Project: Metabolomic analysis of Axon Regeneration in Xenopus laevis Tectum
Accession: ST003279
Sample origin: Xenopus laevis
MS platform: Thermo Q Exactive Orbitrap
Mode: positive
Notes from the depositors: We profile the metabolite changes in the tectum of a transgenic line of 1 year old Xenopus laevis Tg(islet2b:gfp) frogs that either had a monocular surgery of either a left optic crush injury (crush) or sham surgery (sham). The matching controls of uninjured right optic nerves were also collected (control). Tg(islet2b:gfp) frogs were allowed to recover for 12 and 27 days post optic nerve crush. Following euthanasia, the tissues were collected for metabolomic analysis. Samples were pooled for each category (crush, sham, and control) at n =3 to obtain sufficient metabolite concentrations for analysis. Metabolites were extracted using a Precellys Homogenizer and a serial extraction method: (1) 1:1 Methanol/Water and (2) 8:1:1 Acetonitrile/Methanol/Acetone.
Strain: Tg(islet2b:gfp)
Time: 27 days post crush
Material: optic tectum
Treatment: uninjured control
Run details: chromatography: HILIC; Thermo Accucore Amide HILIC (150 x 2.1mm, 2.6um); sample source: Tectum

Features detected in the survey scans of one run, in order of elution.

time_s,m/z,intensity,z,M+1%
116,569.3121,2.4e5,-,-
116,242.2834,2.1e5,-,-
116,524.3143,2.0e5,1,30
116,556.4400,2.0e5,-,-
116,512.4141,2.0e5,-,-
116,482.4033,2.0e5,-,-
116,570.4555,1.9e5,1,49
116,460.3098,1.9e5,-,-
116,613.3382,1.8e5,-,-
116,516.3875,1.8e5,-,-
116,468.3877,1.8e5,-,-
116,571.2985,1.7e5,1,27
116,581.3637,1.7e5,1,47
116,497.2340,1.6e5,-,-
116,796.5392,1.6e5,1,32
116,87.0920,1.5e5,-,-
116,506.3229,1.5e5,-,-
116,614.4818,1.4e5,1,57
116,371.0910,1.4e5,-,-
116,498.3982,1.3e5,-,-
116,648.3775,1.2e5,-,-
116,454.3722,1.2e5,-,-
122,88.1124,1.1e6,-,-
122,69.0453,5.2e5,-,-
122,95.0606,4.8e5,-,-
122,81.0451,4.5e5,-,-
122,87.0920,4.4e5,-,-
122,102.1279,3.5e5,-,-
122,284.3232,2.9e5,-,-
122,285.3268,2.8e5,-,-
122,121.0161,2.6e5,-,-
122,589.2695,1.7e5,-,-
122,81.9882,1.6e5,-,-
122,494.3152,1.3e5,-,-
122,554.3151,1.3e5,-,-
126,328.2319,1.2e6,1,14
126,196.2055,1.1e6,1,11
126,130.1588,1.1e6,-,-
126,522.3178,1.1e6,1,32
126,144.9818,1.0e6,-,-
126,313.3202,1.0e6,1,22
126,348.3250,1.0e6,1,18
126,444.3305,9.9e5,1,24
126,608.3830,9.9e5,1,29
126,409.1821,9.8e5,1,18
126,393.2081,9.4e5,1,12
126,182.1899,9.1e5,-,-
126,215.1248,8.8e5,-,-
126,664.4611,8.7e5,1,33
126,368.4240,8.6e5,1,19
126,239.1482,8.5e5,-,-
126,453.2082,8.5e5,1,24
126,698.4220,8.5e5,-,-
126,277.1132,8.4e5,1,24
126,180.0875,8.2e5,-,-
126,285.2893,8.1e5,1,20
126,251.1846,8.0e5,-,-
126,242.2835,7.9e5,1,15
126,652.4093,7.8e5,1,29
126,597.3380,7.8e5,1,44
126,271.2736,7.7e5,-,-
126,366.2910,7.7e5,1,24
126,132.0029,7.6e5,-,-
126,233.0779,7.5e5,-,-
126,158.1536,7.4e5,-,-
126,132.1017,7.3e5,-,-
126,421.3160,7.3e5,1,24
126,299.3050,7.3e5,1,23
126,497.2343,7.2e5,-,-
126,118.1226,7.1e5,-,-
126,460.2678,6.9e5,1,22
126,553.3120,6.8e5,1,24
126,631.2991,6.8e5,1,36
126,478.2916,6.7e5,1,30
126,100.1123,6.6e5,-,-
126,393.2847,6.6e5,1,22
126,587.2730,6.5e5,1,33
126,173.0780,6.5e5,-,-
126,338.2597,6.5e5,1,26
126,641.3644,6.4e5,1,35
126,308.2422,6.4e5,-,-
126,437.2344,6.4e5,-,-
126,258.2783,6.2e5,-,-
126,195.1487,6.1e5,-,-
126,186.1848,6.1e5,-,-
126,268.2109,6.1e5,-,-
126,493.3120,6.0e5,-,-
126,509.2861,6.0e5,1,24
126,302.2834,5.9e5,-,-
126,270.3146,5.9e5,-,-
126,312.3615,5.7e5,-,-
126,708.4870,5.7e5,1,45
126,330.3144,5.7e5,1,24
126,285.3272,5.6e5,-,-
126,168.0651,5.5e5,-,-
126,153.1382,5.5e5,-,-
126,313.1975,5.5e5,-,-
126,374.3405,5.5e5,1,26
126,449.2859,5.4e5,1,27
126,537.3381,5.4e5,1,32
126,272.2939,5.4e5,-,-
126,91.0544,5.2e5,-,-
126,296.2423,5.2e5,-,-
126,116.1070,5.2e5,-,-
126,675.3252,5.0e5,1,49
126,742.4480,5.0e5,1,32
126,414.1464,5.0e5,-,-
126,148.0964,5.0e5,-,-
126,372.2580,4.9e5,-,-
126,123.0790,4.9e5,-,-
126,114.1277,4.8e5,-,-
126,146.9800,4.7e5,-,-
126,228.2316,4.7e5,-,-
126,172.1691,4.7e5,-,-
126,331.2080,4.7e5,-,-
126,685.3903,4.6e5,1,41
126,200.2004,4.6e5,-,-
126,127.1228,4.5e5,-,-
126,527.2730,4.5e5,1,35
126,400.3046,4.4e5,-,-
126,483.2470,4.4e5,-,-
126,543.2470,4.3e5,-,-
126,481.2604,4.3e5,-,-
126,220.0897,4.3e5,-,-
126,254.2835,4.3e5,-,-
126,585.2867,4.2e5,-,-
126,144.1380,4.0e5,-,-
126,472.3617,4.0e5,1,41
126,719.3517,3.9e5,1,33
126,565.3608,3.9e5,-,-
126,137.0585,3.9e5,-,-
126,280.2991,3.9e5,-,-
126,371.0911,3.9e5,-,-
126,786.4742,3.9e5,1,45
126,462.2406,3.8e5,-,-
126,521.3345,3.7e5,-,-
126,214.2160,3.7e5,-,-
126,250.2006,3.7e5,-,-
126,255.1559,3.7e5,-,-
126,541.2604,3.6e5,-,-
126,202.1796,3.6e5,-,-
126,482.4035,3.6e5,-,-
126,71.0820,3.6e5,-,-
126,571.2991,3.6e5,-,-
126,222.1694,3.6e5,-,-
126,526.4298,3.6e5,-,-
126,342.1007,3.5e5,-,-
126,416.2841,3.5e5,-,-
126,398.2401,3.4e5,-,-
126,242.2471,3.4e5,-,-
126,516.3879,3.4e5,-,-
126,123.0552,3.4e5,-,-
126,121.9743,3.3e5,-,-
126,252.1434,3.3e5,-,-
126,340.3926,3.3e5,-,-
126,581.3642,3.2e5,-,-
126,506.3232,3.2e5,-,-
126,615.3253,3.2e5,-,-
126,301.0742,3.2e5,-,-
126,155.1175,3.2e5,-,-
126,434.2655,3.2e5,-,-
126,280.1901,3.1e5,-,-
126,206.1018,3.1e5,-,-
126,230.2472,3.1e5,-,-
126,387.0860,3.0e5,-,-
126,334.2861,3.0e5,-,-
126,119.1179,3.0e5,-,-
126,428.3358,3.0e5,-,-
126,499.2208,3.0e5,-,-
126,336.2732,3.0e5,-,-
126,465.2599,2.9e5,-,-
126,173.1069,2.9e5,-,-
126,155.1441,2.9e5,-,-
126,240.9663,2.9e5,-,-
126,342.3357,2.9e5,-,-
126,495.0889,2.9e5,-,-
126,752.5135,2.8e5,-,-
126,283.1743,2.8e5,-,-
126,405.2600,2.8e5,-,-
126,90.9769,2.8e5,-,-
126,629.3126,2.7e5,-,-
126,394.3514,2.7e5,-,-
126,438.3776,2.7e5,-,-
126,449.3473,2.7e5,-,-
126,440.4083,2.7e5,-,-
126,525.2864,2.6e5,-,-
126,545.2442,2.6e5,-,-
126,570.4561,2.6e5,-,-
126,155.1538,2.6e5,-,-
126,483.1639,2.6e5,-,-
126,289.1403,2.6e5,-,-
126,462.2965,2.6e5,-,-
126,140.0678,2.5e5,-,-
126,129.1385,2.5e5,-,-
126,278.0664,2.4e5,-,-
126,141.1019,2.4e5,-,-
126,196.1076,2.4e5,-,-
126,328.3198,2.4e5,-,-
126,625.3905,2.3e5,-,-
126,729.4165,2.3e5,-,-
126,468.3882,2.3e5,-,-
126,425.2858,2.3e5,-,-
126,696.4354,2.3e5,-,-
126,126.1276,2.3e5,-,-
126,294.2786,2.3e5,-,-
126,130.0861,2.3e5,-,-
126,310.2729,2.2e5,-,-
126,342.2111,2.2e5,-,-
126,159.1124,2.2e5,-,-
126,414.2139,2.2e5,-,-
126,430.2423,2.2e5,-,-
126,303.1406,2.1e5,-,-
126,286.2730,2.1e5,-,-
126,272.2576,2.1e5,-,-
126,277.0768,2.1e5,-,-
126,203.1749,2.1e5,-,-
126,443.3331,2.1e5,-,-
126,659.3510,2.1e5,-,-
126,276.2681,2.1e5,-,-
126,212.2002,2.1e5,-,-
126,362.3042,2.1e5,-,-
126,200.2368,2.0e5,-,-
126,700.4186,2.0e5,-,-
126,130.1224,2.0e5,-,-
126,116.1434,2.0e5,-,-
126,286.3095,2.0e5,-,-
126,550.6271,2.0e5,-,-
126,512.4141,2.0e5,-,-
126,569.3124,2.0e5,-,-
126,128.1432,2.0e5,-,-
126,119.0854,2.0e5,-,-
126,405.0521,1.9e5,-,-
126,376.3563,1.9e5,-,-
126,439.2205,1.9e5,-,-
126,117.1022,1.9e5,-,-
126,156.0417,1.9e5,-,-
126,391.1923,1.9e5,-,-
126,122.0964,1.9e5,-,-
126,190.1069,1.9e5,-,-
126,97.0763,1.9e5,-,-
126,121.0396,1.8e5,-,-
126,613.3385,1.8e5,-,-
126,673.3387,1.8e5,-,-
126,479.0943,1.8e5,-,-
126,692.4042,1.8e5,-,-
126,429.3175,1.8e5,-,-
126,193.1331,1.8e5,-,-
126,440.3568,1.8e5,-,-
126,190.0858,1.8e5,-,-
126,560.4139,1.7e5,-,-
126,169.1695,1.7e5,-,-
126,462.3482,1.7e5,-,-
126,179.0633,1.7e5,-,-
126,340.3565,1.7e5,-,-
126,358.2576,1.7e5,-,-
126,460.3098,1.7e5,-,-
126,424.3617,1.7e5,-,-
126,386.2370,1.7e5,-,-
126,319.1142,1.7e5,-,-
126,210.1330,1.6e5,-,-
126,347.1295,1.6e5,-,-
126,498.3986,1.6e5,-,-
126,104.9924,1.6e5,-,-
126,614.4817,1.6e5,-,-
126,487.3589,1.6e5,-,-
126,172.9794,1.6e5,-,-
126,91.0536,1.6e5,-,-
126,389.1764,1.6e5,-,-
126,484.3832,1.6e5,-,-
126,503.3327,1.6e5,-,-
126,763.3770,1.6e5,-,-
126,415.3016,1.6e5,-,-
126,389.2497,1.5e5,-,-
126,160.1329,1.5e5,-,-
126,380.3358,1.5e5,-,-
126,455.1948,1.5e5,-,-
126,454.3722,1.5e5,-,-
126,703.3775,1.5e5,-,-
126,474.2901,1.5e5,-,-
126,410.3463,1.4e5,-,-
126,536.3635,1.4e5,-,-
126,453.1658,1.4e5,-,-
126,556.4402,1.4e5,-,-
126,773.4426,1.4e5,-,-
126,299.1206,1.4e5,-,-
126,416.2266,1.4e5,-,-
126,399.3068,1.4e5,-,-
126,209.2006,1.4e5,-,-
126,796.5397,1.4e5,-,-
126,485.2442,1.4e5,-,-
126,394.3222,1.4e5,-,-
126,421.2334,1.4e5,-,-
126,291.2153,1.4e5,-,-
126,129.1021,1.4e5,-,-
126,528.4094,1.4e5,-,-
126,422.3826,1.4e5,-,-
126,108.0809,1.4e5,-,-
126,399.2493,1.3e5,-,-
126,417.2076,1.3e5,-,-
126,259.1145,1.3e5,-,-
126,659.5810,1.3e5,-,-
126,354.2839,1.3e5,-,-
126,473.3431,1.3e5,-,-
126,226.9508,1.3e5,-,-
126,459.3276,1.3e5,-,-
126,830.4992,1.3e5,-,-
126,550.2639,1.2e5,-,-
126,403.1921,1.2e5,-,-
126,807.4028,1.2e5,-,-
126,477.3419,1.2e5,-,-
136,263.0881,1.2e6,1,19
136,476.3051,1.1e6,1,23
136,532.3828,1.1e6,1,29
136,349.1821,1.1e6,1,13
136,79.9902,1.1e6,-,-
136,353.1441,1.1e6,1,26
136,346.3093,1.0e6,1,23
136,111.0917,1.0e6,-,-
136,352.1813,1.0e6,1,23
136,576.4087,9.6e5,1,35
136,177.0879,9.5e5,1,7
136,228.2680,8.6e5,1,12
136,610.3697,8.5e5,1,33
136,488.3565,8.5e5,1,29
136,365.1562,8.3e5,1,18
136,566.3437,8.1e5,1,27
136,321.1300,7.9e5,-,-
136,620.4348,7.8e5,1,33
136,118.0862,7.8e5,-,-
136,212.1487,7.8e5,-,-
136,240.1799,7.7e5,1,9
136,520.3311,7.6e5,1,29
136,326.3771,7.6e5,1,31
136,421.3160,7.6e5,-,-
136,195.1222,7.5e5,-,-
136,393.2081,7.2e5,1,19
136,318.2782,7.0e5,1,19
136,137.0648,6.9e5,-,-
136,522.3176,6.8e5,1,30
136,141.1382,6.8e5,-,-
136,654.3956,6.1e5,1,38
136,314.3043,6.1e5,-,-
136,337.1453,6.1e5,1,26
136,88.1124,6.0e5,-,-
136,409.1821,5.8e5,-,-
136,277.1041,5.8e5,-,-
136,270.2783,5.7e5,-,-
136,312.2886,5.6e5,-,-
136,453.2082,5.5e5,-,-
136,564.3573,5.4e5,1,30
136,313.3203,5.4e5,1,22
136,296.2938,5.4e5,-,-
136,444.3304,5.3e5,1,21
136,664.4609,5.3e5,1,34
136,393.2847,5.2e5,1,21
136,328.2319,5.2e5,1,18
136,460.2678,5.2e5,-,-
136,437.2343,5.1e5,1,13
136,268.2110,5.1e5,-,-
136,208.1174,4.9e5,-,-
136,130.1588,4.9e5,-,-
136,239.1482,4.8e5,-,-
136,366.2911,4.7e5,-,-
136,478.2916,4.7e5,1,22
136,348.3250,4.7e5,-,-
136,220.0897,4.6e5,-,-
136,215.1249,4.6e5,-,-
136,597.3380,4.5e5,1,24
136,100.1123,4.5e5,-,-
136,277.1131,4.4e5,1,23
136,285.2892,4.3e5,-,-
136,553.3120,4.2e5,-,-
136,251.1846,4.2e5,-,-
136,608.3832,4.1e5,-,-
136,173.0780,4.0e5,-,-
136,493.3119,4.0e5,1,35
136,698.4219,3.9e5,1,47
136,308.2422,3.9e5,-,-
136,81.0452,3.9e5,-,-
136,123.0790,3.7e5,-,-
136,182.1899,3.7e5,-,-
136,652.4094,3.6e5,1,35
136,69.0453,3.6e5,-,-
136,631.2993,3.6e5,1,36
136,368.4239,3.6e5,1,36
136,271.2736,3.6e5,-,-
136,587.2730,3.6e5,-,-
136,242.2835,3.6e5,1,4
136,331.2080,3.6e5,-,-
136,708.4870,3.5e5,1,46
136,233.0779,3.5e5,-,-
136,543.2470,3.4e5,-,-
136,641.3642,3.4e5,1,35
136,449.2859,3.4e5,-,-
136,497.2344,3.3e5,1,19
136,139.0499,3.3e5,-,-
136,374.3405,3.3e5,1,36
136,87.0920,3.3e5,-,-
136,158.1535,3.3e5,-,-
136,527.2731,3.3e5,1,25
